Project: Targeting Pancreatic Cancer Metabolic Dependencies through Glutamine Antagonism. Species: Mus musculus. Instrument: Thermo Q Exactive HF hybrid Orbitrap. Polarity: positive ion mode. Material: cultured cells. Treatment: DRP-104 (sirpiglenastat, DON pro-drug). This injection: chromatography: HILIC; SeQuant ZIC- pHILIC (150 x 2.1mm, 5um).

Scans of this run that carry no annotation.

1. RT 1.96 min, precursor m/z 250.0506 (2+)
250.0510	999
121.9182	824
160.9675	695
121.8976	614
78.0159	610
78.0389	514
78.0259	485
121.9282	385
78.0314	340
121.9443	297

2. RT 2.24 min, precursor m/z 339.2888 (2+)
339.2897	999
69.0706	159
83.0863	141
55.0551	137
81.0706	111
95.0863	107
57.0707	85
67.0551	80
97.1015	79
109.1016	78

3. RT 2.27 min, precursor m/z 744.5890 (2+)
184.0734	999
744.5889	385
86.0971	211
125.0000	183
98.9847	94
71.0737	59
60.0816	33
104.1076	25

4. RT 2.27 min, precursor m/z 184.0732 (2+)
184.0736	999
86.0971	367
125.0001	254
121.9148	209
98.9848	203
78.0379	162
78.0148	154
121.9349	114
78.0283	109
121.8900	102

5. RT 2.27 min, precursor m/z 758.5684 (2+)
184.0733	999
758.5693	365
86.0971	225
125.0000	190
98.9847	105
71.0737	65
60.0816	37
104.1074	23

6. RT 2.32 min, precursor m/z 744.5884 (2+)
184.0733	999
744.5887	396
86.0971	254
125.0000	215
98.9847	112
71.0737	71
60.0816	45
104.1075	26

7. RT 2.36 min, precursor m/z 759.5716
184.0733	999
759.5724	429
86.0971	226
125.0000	213
185.0768	137
98.9847	122
71.0737	69
60.0816	42
87.1004	25
104.1075	23

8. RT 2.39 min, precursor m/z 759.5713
184.0734	999
759.5727	443
86.0971	211
125.0001	202
185.0768	135
98.9848	119
71.0737	63
60.0816	35
87.1004	30
104.1075	20

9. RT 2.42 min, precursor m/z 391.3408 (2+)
149.0235	999
71.0863	206
167.0340	200
75.0448	165
57.0707	163
57.0343	117
121.0287	90
149.0806	85
131.0704	83
391.3411	72

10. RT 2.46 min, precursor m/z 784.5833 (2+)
184.0734	999
784.5842	398
86.0971	219
125.0000	198
98.9847	111
71.0737	68
60.0816	33
104.1075	22

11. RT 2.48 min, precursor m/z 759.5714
184.0734	999
759.5728	427
86.0971	219
125.0000	210
185.0768	142
98.9847	111
71.0737	65
60.0816	36
87.1003	26

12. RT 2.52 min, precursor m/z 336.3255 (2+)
336.3264	999
319.2993	766
81.0705	425
121.8870	397
95.0862	387
121.9312	377
121.9126	373
55.0551	312
78.0307	291
301.2892	283

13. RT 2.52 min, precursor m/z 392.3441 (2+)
149.0234	999
150.0267	431
75.0448	425
57.0708	343
57.0343	325
71.0864	314
149.0807	235
131.0703	233
78.0120	228
121.8915	223

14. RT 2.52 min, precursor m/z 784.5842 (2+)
184.0734	999
784.5841	379
86.0971	237
125.0000	199
98.9847	117
71.0737	69
60.0816	40
104.1076	22

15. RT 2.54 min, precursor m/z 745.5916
184.0734	999
745.5921	493
86.0971	228
125.0001	210
185.0769	143
98.9847	119
71.0737	61
60.0817	42
87.1004	29
121.9174	23

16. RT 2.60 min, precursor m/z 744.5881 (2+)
184.0733	999
744.5887	408
86.0971	240
125.0000	202
98.9847	103
71.0737	68
60.0816	38
104.1074	25

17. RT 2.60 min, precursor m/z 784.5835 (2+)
184.0733	999
784.5842	419
86.0971	227
125.0001	215
98.9846	111
71.0737	65
60.0816	34
104.1071	23

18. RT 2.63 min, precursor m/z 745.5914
184.0733	999
745.5922	511
86.0971	235
125.0000	232
185.0769	141
98.9847	119
71.0737	66
60.0816	38
209.9361	35
87.1003	30

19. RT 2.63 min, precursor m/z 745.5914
184.0733	999
745.5920	484
86.0971	231
125.0000	212
185.0769	141
98.9846	130
71.0737	71
60.0816	39
121.9405	27
104.1077	26

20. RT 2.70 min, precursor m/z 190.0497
149.0234	999
78.0159	508
121.9203	507
121.8985	484
121.9372	453
78.0274	433
78.0358	361
65.0394	286
78.0416	255
78.0501	212

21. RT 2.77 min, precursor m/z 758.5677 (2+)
184.0733	999
758.5693	402
86.0971	249
125.0000	204
98.9847	124
71.0737	69
60.0816	39
104.1076	23

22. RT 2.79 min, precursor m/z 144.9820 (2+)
121.9663	999
62.9299	633
121.8961	240
78.0372	224
121.9358	219
121.9188	205
78.0120	148
78.0237	113
78.0467	113
78.0175	111

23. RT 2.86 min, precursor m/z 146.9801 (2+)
123.9646	999
64.9281	708
121.9174	641
78.0147	619
121.8963	560
78.0391	424
121.9324	408
78.0256	369
121.8843	278
78.0464	268

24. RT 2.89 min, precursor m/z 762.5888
184.0733	999
762.5916	576
86.0971	256
125.0000	226
185.0769	220
98.9847	112
186.0776	98
71.0738	73
60.0816	40
121.9146	38

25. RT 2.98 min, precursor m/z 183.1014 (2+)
99.0446	999
183.1016	706
121.9181	457
121.9428	367
155.1069	348
165.0910	309
121.8998	306
125.0601	293
78.0289	272
78.0196	225

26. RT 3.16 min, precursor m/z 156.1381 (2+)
58.0660	999
156.1384	276
83.0500	95
121.8899	91
121.9177	81
78.0358	77
121.9402	64
78.0245	62
121.9259	62
78.0158	61

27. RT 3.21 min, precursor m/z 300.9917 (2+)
300.9922	999
165.9780	255
121.9106	101
78.0341	95
78.0117	88
108.0034	73
166.9852	72
121.8923	67
121.9365	63
78.0217	57

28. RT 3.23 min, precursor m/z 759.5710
184.0734	999
759.5721	461
86.0971	240
125.0000	223
185.0769	137
98.9846	126
71.0738	86
60.0816	46
121.9090	28
78.0118	27

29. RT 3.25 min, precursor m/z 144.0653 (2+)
98.0605	999
70.0659	796
144.0658	365
80.0502	236
68.0503	203
121.9186	151
121.8931	139
121.9387	122
78.0338	113
78.0234	112

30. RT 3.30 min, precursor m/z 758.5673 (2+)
184.0734	999
758.5693	391
86.0971	206
125.0000	176
98.9847	96
71.0737	59
60.0816	35
104.1074	23

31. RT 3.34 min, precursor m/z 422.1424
366.1429	999
121.9149	422
78.0354	312
121.9345	294
121.8896	293
78.0123	290
78.0253	237
78.0000	129
251.0789	128
166.0476	118

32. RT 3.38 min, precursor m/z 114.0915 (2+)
114.0918	999
79.0551	130
121.9167	128
121.9357	89
121.8920	85
69.0706	81
78.0365	79
96.0813	75
78.0419	72
78.0138	67

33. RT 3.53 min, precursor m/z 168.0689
168.0688	999
121.9218	358
78.0273	326
78.0395	313
78.0173	305
121.8918	288
121.9347	251
121.9595	142
121.9112	133
123.0113	130

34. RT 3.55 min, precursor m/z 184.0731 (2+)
184.0735	999
121.9176	513
86.0972	410
121.9391	383
78.0145	372
125.0002	244
121.8991	243
78.0357	209
78.0294	209
98.9848	197

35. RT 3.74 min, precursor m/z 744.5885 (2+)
184.0733	999
744.5891	414
86.0971	211
125.0000	188
98.9847	93
71.0737	57
60.0816	33
104.1076	30
121.9136	27
603.5321	27

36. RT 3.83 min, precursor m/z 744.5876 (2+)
184.0733	999
744.5892	413
86.0971	227
125.0000	188
98.9846	88
71.0737	60
60.0815	34
104.1075	29
603.5315	26
78.0369	24

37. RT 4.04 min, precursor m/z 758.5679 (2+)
184.0734	999
758.5696	400
86.0971	236
125.0000	205
98.9847	107
71.0737	68
60.0816	34
104.1075	20

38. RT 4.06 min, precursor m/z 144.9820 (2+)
121.9663	999
62.9299	497
121.8907	168
78.0344	146
78.0137	141
121.9313	121
121.9082	115
78.0227	101
121.9197	81
78.0465	62

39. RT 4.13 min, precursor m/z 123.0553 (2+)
123.0556	999
80.0502	397
96.0450	146
78.0155	29
78.0379	27
78.0277	20
106.0292	17
78.0036	15
53.0394	15
78.0462	12

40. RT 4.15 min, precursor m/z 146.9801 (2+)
123.9647	999
64.9280	562
121.9185	374
121.8917	359
78.0146	353
121.9396	309
78.0385	296
78.0275	255
78.0326	151
78.0492	145

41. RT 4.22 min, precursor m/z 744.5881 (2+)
184.0734	999
744.5892	398
86.0971	222
125.0002	188
98.9848	100
71.0738	63
60.0817	39
104.1076	30
78.0142	28
121.9365	26

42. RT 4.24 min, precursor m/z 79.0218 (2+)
79.0219	999
63.9986	941
61.0115	251
62.0193	75
62.9907	34

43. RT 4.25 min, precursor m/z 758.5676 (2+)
184.0734	999
758.5706	420
86.0971	226
125.0001	215
98.9847	107
71.0737	68
60.0816	34
121.9142	23
104.1075	22

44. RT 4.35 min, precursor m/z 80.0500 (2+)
80.0502	999
63.9986	258
65.0020	186
64.9979	148
78.0387	113
62.0149	103
78.0267	100
78.0174	84
78.0507	59
78.0316	36

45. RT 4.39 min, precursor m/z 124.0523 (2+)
81.0535	999
97.0483	317
80.0502	283
96.0450	80
79.0379	57
107.0325	48
121.9184	34
54.0429	33
78.0343	28
78.0149	26

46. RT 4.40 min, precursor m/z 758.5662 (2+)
184.0733	999
758.5696	369
86.0971	244
125.0000	198
98.9846	111
71.0737	71
60.0816	38
78.0149	22
78.0381	22
104.1074	21

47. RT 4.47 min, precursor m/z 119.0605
79.0425	999
119.0607	948
111.0320	742
78.0369	350
78.0162	347
78.0251	330
96.0449	232
78.0485	202
78.0415	171
78.0024	151

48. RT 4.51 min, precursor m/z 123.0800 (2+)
80.0502	999
96.0450	310
78.0349	76
53.0394	52
106.0294	52
78.0151	28
78.0243	25

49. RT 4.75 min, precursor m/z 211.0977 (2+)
211.0979	999
194.0714	79
121.8953	56
78.0399	52
78.0274	52
121.9379	50
184.0877	50
121.9135	49
78.0178	41
214.0380	28

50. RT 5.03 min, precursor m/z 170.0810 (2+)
152.0706	999
134.0602	524
170.0808	232
121.9147	129
121.8946	92
78.0251	87
78.0150	84
121.9399	80
78.0382	78
106.0656	46

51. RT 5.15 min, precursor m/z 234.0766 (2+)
144.9930	999
234.0769	818
121.9121	302
78.0167	234
78.0394	213
78.0303	212
121.9248	195
121.8981	171
121.9430	168
112.0739	157

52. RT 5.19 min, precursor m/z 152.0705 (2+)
134.0602	999
152.0704	374
121.9131	212
121.9350	160
78.0355	145
78.0156	141
78.0243	124
121.8963	124
78.0314	119
121.9271	116

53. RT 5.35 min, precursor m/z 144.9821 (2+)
121.9664	999
62.9299	480
121.9368	172
121.8936	138
78.0371	133
121.9178	106
78.0149	99
121.9066	92
144.9825	79
121.9259	78

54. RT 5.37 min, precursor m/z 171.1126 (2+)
171.1129	999
125.1076	674
153.0742	170
121.8896	135
121.9148	132
78.0130	122
121.9357	114
135.0634	69
78.0319	68
78.0374	68

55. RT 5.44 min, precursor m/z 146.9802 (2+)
123.9646	999
64.9280	464
121.9366	378
121.9199	338
78.0117	328
121.9080	323
78.0238	321
78.0328	255
121.8960	245
78.0387	213

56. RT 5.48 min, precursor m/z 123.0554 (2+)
123.0555	999
80.0503	370
78.0355	136
78.0128	119
96.0450	109
78.0256	93
78.0453	76
108.7218	60
78.0001	58
78.0200	57

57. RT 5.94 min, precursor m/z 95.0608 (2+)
95.0610	999
68.0502	200
54.0347	102
78.0335	83
78.0097	72
78.0229	69
78.0420	40
77.9978	30
108.6890	28
78.0025	26

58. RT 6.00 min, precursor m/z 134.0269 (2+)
88.0222	999
121.9146	185
78.0125	145
58.9959	143
78.0237	140
121.8926	136
134.0276	114
121.9311	112
78.0323	105
78.0376	77

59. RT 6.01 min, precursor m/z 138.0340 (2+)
91.0259	999
121.9119	236
121.8898	177
78.0380	170
78.0236	157
61.0028	155
121.9401	149
78.0123	145
138.0343	129
78.0463	77

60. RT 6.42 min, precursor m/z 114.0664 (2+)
114.0666	999
121.9119	263
121.8904	222
78.0126	206
78.0246	179
86.0719	175
121.9301	165
78.0330	164
78.0019	97
78.0467	82

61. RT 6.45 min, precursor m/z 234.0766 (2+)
144.9930	999
234.0769	896
112.0736	226
121.9305	95
121.8859	94
121.9120	86
78.0211	79
78.0078	74
78.0303	69
163.0033	46

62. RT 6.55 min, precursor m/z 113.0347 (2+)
113.0349	999
70.0295	490
96.0086	390
121.8903	78
78.0339	61
121.9177	60
95.0247	54
78.0229	52
121.9395	51
78.0146	47

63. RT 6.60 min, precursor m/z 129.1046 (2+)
129.1049	999
111.0815	585
121.9308	112
121.9065	108
100.0938	101
101.0699	93
121.8882	90
78.0074	71
98.0783	67
78.0297	61

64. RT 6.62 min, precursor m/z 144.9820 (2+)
121.9664	999
62.9299	468
78.0356	180
121.9348	175
121.9183	163
121.9063	126
78.0213	114
78.0275	110
78.0101	94
78.0162	79

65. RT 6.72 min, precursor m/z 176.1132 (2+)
129.1049	999
111.0815	187
176.1134	37
140.0794	29
100.0939	24
121.9132	22

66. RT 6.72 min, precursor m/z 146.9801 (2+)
123.9646	999
64.9281	490
121.9167	377
78.0124	353
78.0348	333
121.8861	229
121.9414	219
109.0733	199
78.0472	191
78.0027	182

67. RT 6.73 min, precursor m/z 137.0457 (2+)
137.0459	999
110.0352	109
119.0356	93
94.0406	55
121.9102	26
121.8938	26
78.0130	26
82.0407	24
55.0300	22
78.0379	22

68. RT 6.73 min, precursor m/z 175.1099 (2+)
128.1012	999
110.0781	206
121.8911	181
78.0145	173
121.9091	158
78.0344	153
121.9315	129
78.0230	122
129.1051	103
121.9199	92

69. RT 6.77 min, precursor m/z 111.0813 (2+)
111.0815	999
101.0698	453
78.0379	167
121.9386	155
121.9123	143
78.0155	133
121.8928	131
57.0528	125
78.0252	124
121.9232	82

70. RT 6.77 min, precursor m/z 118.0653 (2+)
118.0656	999
95.0498	745
121.9345	557
121.9110	499
121.8931	489
78.0423	363
78.0107	363
78.0019	318
105.0451	307
78.0299	299

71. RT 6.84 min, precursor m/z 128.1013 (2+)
128.1013	999
110.0782	686
121.8948	126
121.9391	100
121.9082	94
78.0385	92
78.0157	90
78.0327	82
100.0664	81
121.9277	79

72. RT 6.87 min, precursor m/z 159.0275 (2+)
159.0276	999
78.0348	545
121.8960	517
78.0250	517
121.9095	390
78.0120	384
121.9399	377
78.0445	276
121.9301	245
121.9590	230

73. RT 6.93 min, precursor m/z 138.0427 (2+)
120.0396	999
111.0390	887
95.0439	509
110.0353	278
121.8923	248
121.9139	244
55.0299	229
78.0361	201
83.0440	189
111.0319	168

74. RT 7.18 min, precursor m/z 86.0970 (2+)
86.0972	999
78.0340	753
78.0113	723
78.0210	453
78.0465	339
78.0010	202
58.0661	154
71.0738	148
54.1892	143
54.1758	137

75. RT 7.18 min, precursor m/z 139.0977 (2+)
81.0454	999
92.1108	619
122.0716	598
139.0976	433
121.8882	249
121.9302	204
78.0245	203
121.9064	194
78.0093	152
78.0364	151

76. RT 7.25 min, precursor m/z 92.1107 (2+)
92.1107	999
78.0134	871
78.0246	799
78.0333	553
78.0466	400
78.0417	394
78.0080	374
78.0018	310
78.0288	297
109.3273	230

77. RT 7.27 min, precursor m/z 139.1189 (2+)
92.1109	999
81.0455	842
122.0716	404
121.9091	106
121.9283	88
54.0348	77
78.0314	70
78.0145	55
78.0374	51
78.0268	50

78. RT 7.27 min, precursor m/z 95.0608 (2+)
95.0609	999
68.0502	231
54.0346	86
78.0354	72
78.0133	56
78.0198	52
78.0450	42
78.0295	39
108.9610	36
78.0396	35

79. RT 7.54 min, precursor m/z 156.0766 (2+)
110.0717	999
156.0768	644
93.0453	396
78.0117	213
68.0503	212
121.9091	206
78.0345	206
121.8844	138
121.9408	119
121.9291	117

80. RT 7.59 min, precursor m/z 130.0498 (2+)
84.0451	999
130.0500	97
78.0117	57
56.0503	55
78.0344	51
121.8927	47
121.9359	46
78.0238	39
121.9172	39
121.9055	36

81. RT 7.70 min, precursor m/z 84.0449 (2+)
84.0450	999
56.0503	542
78.0323	142
78.0211	107
78.0074	78
77.9998	77
78.0131	72
78.0415	63
78.0368	62
78.0257	51

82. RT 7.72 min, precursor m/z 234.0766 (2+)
144.9929	999
234.0772	969
121.9299	293
112.0733	230
121.9086	224
78.0353	222
78.0100	213
78.0280	181
121.8921	170
78.0018	156

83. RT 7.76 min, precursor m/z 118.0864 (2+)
118.0866	999
58.0660	282
59.0738	219
121.8881	75
121.9290	63
78.0096	56
121.9049	47
78.0314	44
121.9177	39
78.0275	39

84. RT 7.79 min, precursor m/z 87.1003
70.0741	999
87.1003	929
78.0116	501
78.0238	440
58.0617	389
78.0392	356
78.0296	353
78.0334	296
78.0476	277
57.0583	242

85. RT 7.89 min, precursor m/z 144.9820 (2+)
121.9665	999
62.9299	489
121.9105	215
121.8857	155
78.0099	153
78.0325	148
121.9297	128
78.0226	114
144.9823	85
78.0377	67

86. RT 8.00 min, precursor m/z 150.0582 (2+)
104.0533	999
56.0503	855
61.0115	700
133.0319	684
102.0554	244
87.0269	113
150.0582	97
78.0376	74
78.0159	73
74.0608	70

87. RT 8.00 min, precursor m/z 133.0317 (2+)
87.0270	999
61.0115	678
133.0320	369
87.1004	188
78.0356	133
58.9958	132
121.9355	124
85.0291	108
121.9187	102
121.8957	98

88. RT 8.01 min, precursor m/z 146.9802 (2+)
123.9646	999
64.9281	528
121.9192	350
78.0384	341
121.9377	341
121.8967	312
78.0238	251
78.0122	235
78.0010	159
78.0176	145

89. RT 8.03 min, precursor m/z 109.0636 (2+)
63.0182	999
60.0574	432
121.9159	126
121.8914	95
78.0259	75
78.0136	74
121.9274	70
78.0416	66
78.0320	66
121.9348	63

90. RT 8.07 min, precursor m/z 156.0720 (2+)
109.0637	999
60.0574	993
138.0486	701
63.0182	654
107.0658	243
156.0722	123
91.0403	112
121.9123	76
78.0131	69
77.0283	60

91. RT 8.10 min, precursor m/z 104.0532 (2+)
61.0115	999
56.0503	343
62.9298	77
121.9179	76
78.0355	64
121.8965	55
121.9339	54
121.8849	43
78.0102	40
78.0437	40

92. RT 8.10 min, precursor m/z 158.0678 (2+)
60.0574	999
111.0595	962
140.0439	693
65.0140	575
78.0340	396
121.9328	369
78.0092	356
121.9037	310
121.8829	297
107.0661	273

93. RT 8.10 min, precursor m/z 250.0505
250.0507	999
160.9665	548
121.9407	482
78.0396	388
78.0134	365
121.9121	356
121.8896	282
78.0249	277
78.0481	254
78.0023	233

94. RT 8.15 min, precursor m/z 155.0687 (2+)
108.0601	999
137.0453	919
121.9333	688
63.0182	683
121.8915	680
78.0134	623
59.0542	615
78.0340	609
121.9095	459
62.0150	326

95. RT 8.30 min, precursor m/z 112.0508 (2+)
112.0509	999
95.0245	306
95.0609	188
121.9158	85
69.0456	79
121.9388	67
121.8930	63
78.0369	62
78.0131	50
94.0405	44

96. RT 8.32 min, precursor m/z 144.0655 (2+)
98.0606	999
70.0659	482
121.9136	261
78.0136	231
121.9365	216
78.0356	197
121.8946	166
116.0712	129
144.0656	122
78.0233	120

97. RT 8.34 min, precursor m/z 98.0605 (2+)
70.0659	999
98.0606	758
68.0503	236
80.0502	68
69.0582	57
78.0249	55
78.0363	54
55.0188	38
56.0503	37
78.0164	30

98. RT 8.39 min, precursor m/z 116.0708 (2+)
98.0606	999
68.0503	615
70.0659	364
116.0709	333
80.0501	218
78.0145	214
121.9334	184
121.9184	177
78.0383	170
121.8978	153

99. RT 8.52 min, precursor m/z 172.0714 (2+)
121.9171	999
121.8947	915
78.0156	829
78.0366	690
121.9357	674
78.0278	604
78.0510	414
78.0047	383
126.1112	362
121.9632	350

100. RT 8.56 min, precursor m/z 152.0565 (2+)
152.0567	999
110.0353	97
78.0377	84
135.0303	72
78.0148	69
128.0458	62
121.8899	58
121.9353	56
78.0248	47
121.9208	44

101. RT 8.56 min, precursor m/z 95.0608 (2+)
95.0610	999
68.0503	244
54.0346	85
78.0275	78
78.0396	60
78.0122	53
78.0340	51
78.0035	38
78.0178	37
78.0469	35

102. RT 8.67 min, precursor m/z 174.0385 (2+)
174.0389	999
121.9191	748
121.8935	498
78.0409	472
78.0317	427
121.9291	384
78.0257	382
121.9477	381
78.0190	299
78.0465	242

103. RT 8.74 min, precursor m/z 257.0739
257.0744	999
167.0429	20
78.0350	17
121.8973	14
121.9295	14
121.9422	14
78.0262	12
78.0124	11
121.9222	11
78.0452	10

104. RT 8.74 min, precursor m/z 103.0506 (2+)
75.0561	999
121.9126	614
78.0148	594
78.0260	507
78.0362	504
58.0295	502
86.0246	366
121.9424	351
121.9310	319
121.8889	281

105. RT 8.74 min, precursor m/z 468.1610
234.0771	999
121.9176	117
121.9268	100
144.9935	98
121.8953	97
78.0338	84
121.9408	75
78.0285	67
121.9504	58
78.0134	57

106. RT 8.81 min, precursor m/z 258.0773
258.0777	999
121.9229	104
78.0188	83
78.0291	79
78.0341	74
121.9374	70
121.9312	58
78.0420	57
121.8927	50
121.9127	43

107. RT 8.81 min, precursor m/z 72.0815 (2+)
55.0551	999
72.0816	652
57.0581	338
56.0503	62
78.0158	48
53.0394	43
78.0350	31
78.0449	25
78.0410	23
78.0293	21

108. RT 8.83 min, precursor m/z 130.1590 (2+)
130.1593	999
121.9158	354
57.0707	324
121.9376	297
78.0371	283
74.0970	241
78.0259	217
78.0171	159
78.0482	155
121.8983	144

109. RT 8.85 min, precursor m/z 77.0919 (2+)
59.0685	999
77.0920	540
61.0652	273
60.0575	36
57.0529	31

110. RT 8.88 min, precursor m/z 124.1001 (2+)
77.0920	999
59.0685	240
78.0410	54
121.9169	52
121.9406	49
121.8985	49
78.0282	45
78.0189	45
121.9289	34
78.0356	29

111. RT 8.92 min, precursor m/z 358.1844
103.0506	999
124.1004	831
78.0375	669
121.9182	654
77.0920	627
78.0142	525
121.8983	482
121.9434	427
78.0241	341
78.0503	333

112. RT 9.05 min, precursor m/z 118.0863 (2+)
72.0816	999
55.0551	226
121.9205	38
78.0367	31
121.9357	26
78.0288	25
121.8997	24
78.0180	24

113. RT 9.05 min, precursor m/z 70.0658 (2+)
70.0659	999
68.0502	19
78.0366	15
78.0150	15
78.0242	9
78.0488	6
78.0055	5

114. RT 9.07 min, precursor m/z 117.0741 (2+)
71.0692	999
70.0659	263
117.0745	160
78.0159	49
78.0394	41
121.9140	36
121.8992	33
121.9326	32
78.0493	27
121.9451	26

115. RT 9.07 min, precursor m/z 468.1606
234.0770	999
121.9394	125
144.9932	110
121.9123	105
78.0153	100
121.8911	99
78.0267	87
78.0405	82
121.9234	54
78.0350	51

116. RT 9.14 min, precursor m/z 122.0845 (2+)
75.0763	999
122.0847	156

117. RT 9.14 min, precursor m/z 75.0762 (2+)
75.0763	999
73.0607	16
78.0303	10
78.0415	10

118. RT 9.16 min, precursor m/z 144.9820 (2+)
121.9663	999
62.9298	490
121.8965	179
121.9212	173
78.0389	170
121.9406	160
78.0160	158
78.0294	126
121.8873	65
78.0044	63
